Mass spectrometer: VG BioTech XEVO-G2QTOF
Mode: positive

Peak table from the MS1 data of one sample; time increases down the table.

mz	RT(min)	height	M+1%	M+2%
787.208	4.40	1.7e2	70	-
590.253	4.41	3.3e2	-	-
90.506	4.41	1.3e2	-	-
223.989	4.41	1.2e2	-	-
317.146	4.41	1.1e2	-	-
579.181	4.41	2.4e2	-	-
153.127	4.41	2.3e2	-	-
274.151	4.41	1.5e2	-	-
627.179	4.41	1.4e2	-	-
197.119	4.41	1.3e2	-	-
930.406	4.42	2.6e2	-	-
621.113	4.42	2.4e2	-	-
787.220	4.42	2.0e2	-	-
102.033	4.42	1.4e2	-	-
1241.224	4.42	1.3e2	-	-
620.950	4.43	1.8e2	-	-
186.958	4.43	3.1e2	-	-
112.015	4.43	2.4e2	-	-
371.207	4.43	2.0e2	-	-
184.987	4.43	1.4e2	-	-
590.263	4.43	1.3e2	-	-
199.985	4.43	1.1e2	-	-
931.155	4.44	3.4e2	-	-
931.426	4.44	2.8e2	-	-
621.279	4.45	2.0e2	-	-
931.191	4.45	1.6e2	-	-
195.136	4.45	1.3e2	-	-
448.221	4.45	1.2e2	-	-
157.998	4.45	1.2e2	-	-
583.227	4.47	3.0e2	-	-
149.045	4.47	2.5e2	-	-
535.109	4.47	2.3e2	-	-
181.121	4.47	1.5e2	-	-
159.963	4.47	1.2e2	-	-
293.630	4.47	2.3e2	-	-
163.037	4.47	2.2e2	-	-
219.117	4.47	2.2e2	-	-
565.211	4.47	1.7e2	-	-
816.258	4.47	1.4e2	-	-
233.115	4.47	1.1e2	-	-
